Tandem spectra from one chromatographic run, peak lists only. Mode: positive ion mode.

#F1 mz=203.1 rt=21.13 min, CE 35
```text
mz 85.9 intensity 100
mz 157.0 intensity 5
mz 174.8 intensity 8
mz 185.0 intensity 8
```

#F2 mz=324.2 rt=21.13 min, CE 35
```text
mz 212.1 intensity 2
mz 268.1 intensity 100
```

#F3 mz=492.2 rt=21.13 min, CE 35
```text
mz 148.0 intensity 100
mz 182.9 intensity 11
mz 195.1 intensity 4
mz 319.7 intensity 4
mz 330.1 intensity 3
mz 331.1 intensity 3
mz 366.2 intensity 6
mz 401.7 intensity 3
mz 403.2 intensity 3
mz 410.3 intensity 6
mz 442.5 intensity 3
mz 448.1 intensity 13
mz 450.7 intensity 9
mz 483.4 intensity 17
```

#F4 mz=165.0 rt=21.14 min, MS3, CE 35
```text
mz 68.8 intensity 5
mz 128.9 intensity 28
mz 146.9 intensity 100
```

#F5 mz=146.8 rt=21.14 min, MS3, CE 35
```text
mz 68.8 intensity 100
mz 82.9 intensity 28
mz 103.1 intensity 7
mz 129.2 intensity 14
```

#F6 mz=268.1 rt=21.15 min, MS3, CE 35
```text
mz 212.1 intensity 100
mz 252.2 intensity 7
```

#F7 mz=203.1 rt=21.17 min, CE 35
```text
mz 86.0 intensity 100
mz 157.0 intensity 4
mz 174.7 intensity 8
mz 185.1 intensity 10
```

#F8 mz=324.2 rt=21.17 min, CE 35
```text
mz 268.2 intensity 100
```

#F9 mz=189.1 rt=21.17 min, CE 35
```text
mz 85.9 intensity 100
mz 118.0 intensity 9
mz 141.8 intensity 2
mz 143.0 intensity 37
mz 160.0 intensity 5
mz 160.9 intensity 3
mz 170.9 intensity 48
```

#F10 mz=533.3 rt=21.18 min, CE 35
```text
mz 189.1 intensity 100
mz 316.2 intensity 5
mz 335.3 intensity 3
mz 351.2 intensity 6
mz 370.2 intensity 6
mz 371.1 intensity 3
mz 386.4 intensity 13
mz 387.4 intensity 9
mz 435.1 intensity 5
mz 451.7 intensity 5
mz 462.2 intensity 6
mz 487.0 intensity 6
mz 497.0 intensity 7
mz 515.6 intensity 16
```

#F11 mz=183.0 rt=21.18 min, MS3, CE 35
```text
mz 136.3 intensity 100
mz 164.8 intensity 48
```

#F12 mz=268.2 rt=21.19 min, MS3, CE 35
```text
mz 212.1 intensity 100
mz 252.2 intensity 8
```

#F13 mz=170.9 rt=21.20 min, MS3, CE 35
```text
mz 141.8 intensity 6
mz 143.0 intensity 100
```

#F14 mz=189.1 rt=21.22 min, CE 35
```text
mz 86.0 intensity 100
mz 118.1 intensity 8
mz 143.1 intensity 30
mz 160.0 intensity 7
mz 160.7 intensity 3
mz 170.9 intensity 48
```

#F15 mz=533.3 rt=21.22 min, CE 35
```text
mz 189.1 intensity 100
mz 271.4 intensity 3
mz 355.5 intensity 11
mz 497.3 intensity 4
mz 510.3 intensity 12
mz 512.6 intensity 11
mz 514.7 intensity 11
```

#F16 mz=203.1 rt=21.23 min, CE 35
```text
mz 85.9 intensity 100
mz 157.0 intensity 3
mz 174.1 intensity 3
mz 175.0 intensity 6
mz 185.1 intensity 20
```

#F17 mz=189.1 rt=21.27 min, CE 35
```text
mz 85.9 intensity 100
mz 118.0 intensity 7
mz 143.0 intensity 32
mz 160.1 intensity 5
mz 160.9 intensity 2
mz 170.9 intensity 40
```

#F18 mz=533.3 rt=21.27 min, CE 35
```text
mz 189.1 intensity 83
mz 258.4 intensity 100
mz 484.6 intensity 28
mz 497.0 intensity 35
mz 517.7 intensity 31
mz 524.8 intensity 24
```

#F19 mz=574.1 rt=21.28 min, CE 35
```text
mz 242.4 intensity 23
mz 245.1 intensity 45
mz 291.0 intensity 23
mz 309.2 intensity 61
mz 330.1 intensity 46
mz 399.5 intensity 62
mz 411.5 intensity 20
mz 428.2 intensity 42
mz 438.9 intensity 74
mz 462.4 intensity 63
mz 499.5 intensity 100
mz 510.5 intensity 20
mz 555.3 intensity 38
mz 556.2 intensity 48
```

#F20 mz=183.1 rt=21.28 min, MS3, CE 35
```text
mz 146.7 intensity 14
mz 165.0 intensity 100
```

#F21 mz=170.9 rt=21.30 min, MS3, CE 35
```text
mz 125.1 intensity 3
mz 143.0 intensity 100
```

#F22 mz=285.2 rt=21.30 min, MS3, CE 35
```text
mz 110.0 intensity 11
mz 166.1 intensity 20
mz 212.2 intensity 44
mz 224.1 intensity 7
mz 240.1 intensity 37
mz 257.2 intensity 100
mz 267.0 intensity 6
mz 268.1 intensity 70
```

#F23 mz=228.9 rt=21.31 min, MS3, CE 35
```text
mz 201.3 intensity 100
```

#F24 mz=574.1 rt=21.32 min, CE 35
```text
mz 195.2 intensity 20
mz 267.0 intensity 12
mz 323.3 intensity 27
mz 330.2 intensity 23
mz 348.5 intensity 12
mz 411.2 intensity 12
mz 439.2 intensity 93
mz 462.3 intensity 100
```

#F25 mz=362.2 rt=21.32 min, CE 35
```text
mz 228.6 intensity 11
mz 229.2 intensity 21
mz 230.0 intensity 29
mz 284.0 intensity 16
mz 302.0 intensity 20
mz 304.3 intensity 100
mz 305.3 intensity 21
mz 328.0 intensity 13
mz 343.9 intensity 42
mz 344.7 intensity 79
mz 345.3 intensity 20
mz 352.5 intensity 22
mz 353.1 intensity 65
mz 353.9 intensity 31
```

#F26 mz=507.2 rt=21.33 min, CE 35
```text
mz 183.2 intensity 100
mz 319.1 intensity 27
mz 325.1 intensity 12
mz 330.8 intensity 17
mz 345.1 intensity 20
mz 405.9 intensity 11
mz 422.3 intensity 100
mz 489.3 intensity 86
mz 498.2 intensity 31
```

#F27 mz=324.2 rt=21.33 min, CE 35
```text
mz 212.0 intensity 2
mz 268.2 intensity 100
```

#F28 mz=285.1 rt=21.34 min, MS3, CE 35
```text
mz 110.1 intensity 10
mz 137.9 intensity 5
mz 166.0 intensity 42
mz 212.1 intensity 43
mz 224.1 intensity 3
mz 240.0 intensity 25
mz 241.1 intensity 2
mz 257.2 intensity 100
mz 267.1 intensity 5
mz 268.2 intensity 64
```

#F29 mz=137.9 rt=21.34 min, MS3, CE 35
```text
mz 137.4 intensity 100
```

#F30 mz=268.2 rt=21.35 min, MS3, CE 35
```text
mz 212.0 intensity 100
mz 252.2 intensity 7
```

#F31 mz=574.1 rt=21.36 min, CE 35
```text
mz 191.0 intensity 24
mz 226.9 intensity 20
mz 245.0 intensity 62
mz 290.8 intensity 15
mz 309.2 intensity 27
mz 326.3 intensity 17
mz 347.2 intensity 21
mz 348.1 intensity 42
mz 438.9 intensity 100
mz 457.6 intensity 46
mz 459.7 intensity 27
mz 462.3 intensity 17
mz 481.5 intensity 60
mz 537.2 intensity 37
```

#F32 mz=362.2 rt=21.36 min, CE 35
```text
mz 230.2 intensity 38
mz 274.1 intensity 12
mz 281.0 intensity 9
mz 284.2 intensity 29
mz 304.6 intensity 61
mz 309.8 intensity 18
mz 322.2 intensity 10
mz 328.2 intensity 18
mz 330.3 intensity 17
mz 331.8 intensity 12
mz 344.3 intensity 100
mz 345.1 intensity 60
mz 353.1 intensity 96
mz 353.8 intensity 35
```

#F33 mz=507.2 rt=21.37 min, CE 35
```text
mz 182.9 intensity 100
mz 239.7 intensity 20
mz 252.2 intensity 7
mz 325.1 intensity 3
mz 394.5 intensity 7
mz 425.4 intensity 13
mz 498.1 intensity 10
```

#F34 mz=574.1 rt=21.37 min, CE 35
```text
mz 227.2 intensity 66
mz 244.9 intensity 17
mz 348.1 intensity 29
mz 372.2 intensity 32
mz 439.2 intensity 100
mz 440.1 intensity 25
mz 444.2 intensity 24
mz 458.1 intensity 18
mz 459.2 intensity 33
mz 477.2 intensity 26
mz 490.9 intensity 31
mz 492.5 intensity 24
mz 557.2 intensity 19
mz 563.1 intensity 26
```

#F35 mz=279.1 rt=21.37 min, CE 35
```text
mz 115.9 intensity 6
mz 204.8 intensity 6
mz 258.3 intensity 4
mz 261.1 intensity 100
mz 262.2 intensity 16
```

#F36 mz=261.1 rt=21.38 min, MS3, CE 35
```text
mz 149.9 intensity 10
mz 167.1 intensity 9
mz 195.1 intensity 3
mz 213.0 intensity 31
mz 215.0 intensity 48
mz 243.1 intensity 100
```

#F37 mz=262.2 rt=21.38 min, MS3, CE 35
```text
mz 114.0 intensity 7
mz 121.1 intensity 5
mz 147.0 intensity 33
mz 220.2 intensity 10
mz 234.1 intensity 100
```

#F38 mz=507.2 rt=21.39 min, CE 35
```text
mz 182.9 intensity 52
mz 325.1 intensity 35
mz 344.8 intensity 28
mz 382.6 intensity 34
mz 388.3 intensity 41
mz 409.4 intensity 41
mz 425.2 intensity 27
mz 431.5 intensity 36
mz 449.0 intensity 100
mz 460.9 intensity 27
mz 470.9 intensity 43
mz 489.6 intensity 35
mz 498.0 intensity 54
mz 499.5 intensity 49
```

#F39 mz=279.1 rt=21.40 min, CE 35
```text
mz 116.1 intensity 2
mz 136.0 intensity 2
mz 204.9 intensity 2
mz 261.1 intensity 100
mz 262.2 intensity 7
```

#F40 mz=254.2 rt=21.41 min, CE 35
```text
mz 194.1 intensity 72
mz 195.2 intensity 100
mz 209.2 intensity 2
mz 212.2 intensity 5
mz 220.1 intensity 6
mz 237.2 intensity 78
mz 245.8 intensity 2
```

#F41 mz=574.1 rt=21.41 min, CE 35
```text
mz 202.0 intensity 27
mz 244.9 intensity 66
mz 309.1 intensity 47
mz 316.8 intensity 40
mz 331.2 intensity 88
mz 368.2 intensity 27
mz 439.4 intensity 86
mz 445.2 intensity 38
mz 476.8 intensity 100
mz 486.6 intensity 64
mz 494.4 intensity 71
mz 531.0 intensity 36
mz 555.8 intensity 26
mz 558.3 intensity 20
```

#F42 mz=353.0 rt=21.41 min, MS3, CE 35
```text
mz 170.1 intensity 2
mz 227.0 intensity 7
mz 266.0 intensity 6
mz 267.1 intensity 7
mz 270.2 intensity 3
mz 274.7 intensity 7
mz 285.1 intensity 22
mz 286.9 intensity 20
mz 295.8 intensity 15
mz 304.5 intensity 41
mz 334.7 intensity 15
mz 339.3 intensity 46
mz 344.3 intensity 100
mz 344.9 intensity 6
```

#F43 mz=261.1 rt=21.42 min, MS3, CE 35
```text
mz 149.8 intensity 6
mz 167.0 intensity 10
mz 213.1 intensity 20
mz 215.1 intensity 42
mz 243.0 intensity 100
```

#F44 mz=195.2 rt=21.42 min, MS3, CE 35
```text
mz 97.9 intensity 7
mz 125.0 intensity 13
mz 167.1 intensity 100
```

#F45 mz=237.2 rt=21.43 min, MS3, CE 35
```text
mz 92.1 intensity 2
mz 166.1 intensity 2
mz 194.2 intensity 100
mz 195.1 intensity 7
mz 209.1 intensity 18
mz 220.1 intensity 3
```

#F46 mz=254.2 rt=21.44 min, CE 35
```text
mz 166.1 intensity 2
mz 194.1 intensity 74
mz 195.2 intensity 100
mz 212.1 intensity 3
mz 220.2 intensity 3
mz 237.1 intensity 65
```

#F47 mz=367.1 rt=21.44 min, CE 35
```text
mz 205.1 intensity 100
mz 254.2 intensity 3
mz 349.0 intensity 4
```

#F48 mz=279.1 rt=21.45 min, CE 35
```text
mz 81.2 intensity 3
mz 115.9 intensity 5
mz 204.9 intensity 3
mz 261.1 intensity 100
mz 262.2 intensity 8
```

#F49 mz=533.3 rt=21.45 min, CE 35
```text
mz 189.0 intensity 52
mz 190.0 intensity 56
mz 330.1 intensity 15
mz 361.9 intensity 100
mz 362.6 intensity 15
mz 411.8 intensity 10
mz 419.2 intensity 30
mz 436.3 intensity 15
mz 441.0 intensity 9
mz 459.1 intensity 19
mz 473.2 intensity 12
mz 477.8 intensity 18
mz 517.2 intensity 45
mz 518.3 intensity 11
```

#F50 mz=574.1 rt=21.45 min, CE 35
```text
mz 244.7 intensity 10
mz 291.9 intensity 13
mz 295.5 intensity 9
mz 330.2 intensity 6
mz 369.2 intensity 23
mz 438.9 intensity 34
mz 439.5 intensity 11
mz 462.2 intensity 5
mz 469.9 intensity 7
mz 499.4 intensity 100
```

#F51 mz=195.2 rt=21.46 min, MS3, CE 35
```text
mz 70.0 intensity 2
mz 98.0 intensity 6
mz 125.0 intensity 11
mz 167.0 intensity 100
```

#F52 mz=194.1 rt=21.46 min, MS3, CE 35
```text
mz 97.1 intensity 4
mz 125.0 intensity 5
mz 166.0 intensity 100
mz 176.1 intensity 3
mz 177.2 intensity 4
```

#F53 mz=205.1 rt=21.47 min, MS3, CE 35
```text
mz 57.6 intensity 100
```

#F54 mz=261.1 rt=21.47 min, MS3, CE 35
```text
mz 150.1 intensity 6
mz 167.1 intensity 11
mz 195.1 intensity 2
mz 213.1 intensity 29
mz 215.0 intensity 41
mz 243.0 intensity 100
```

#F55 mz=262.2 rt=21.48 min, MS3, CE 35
```text
mz 114.3 intensity 7
mz 121.0 intensity 8
mz 135.9 intensity 11
mz 147.1 intensity 31
mz 233.9 intensity 100
```

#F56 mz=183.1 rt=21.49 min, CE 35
```text
mz 128.9 intensity 11
mz 141.8 intensity 5
mz 146.4 intensity 6
mz 147.0 intensity 45
mz 165.0 intensity 100
```

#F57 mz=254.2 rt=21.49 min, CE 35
```text
mz 194.1 intensity 74
mz 195.1 intensity 100
mz 212.1 intensity 7
mz 220.2 intensity 5
mz 237.1 intensity 55
```

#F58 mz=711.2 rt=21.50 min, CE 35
```text
mz 367.1 intensity 100
mz 457.8 intensity 6
```

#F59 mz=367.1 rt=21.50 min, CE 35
```text
mz 205.0 intensity 100
mz 254.2 intensity 3
mz 317.9 intensity 3
mz 349.2 intensity 4
```

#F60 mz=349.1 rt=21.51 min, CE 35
```text
mz 119.1 intensity 30
mz 136.9 intensity 100
mz 223.2 intensity 11
mz 232.9 intensity 8
mz 251.2 intensity 26
mz 283.2 intensity 6
mz 290.0 intensity 3
mz 325.7 intensity 5
mz 331.1 intensity 11
```

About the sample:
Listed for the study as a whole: food metagenome, blank sample
Acquired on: LTQ-FT (Thermo Fisher Scientific)
Sample: organism: food metagenome; food: Pork hum
Dataset: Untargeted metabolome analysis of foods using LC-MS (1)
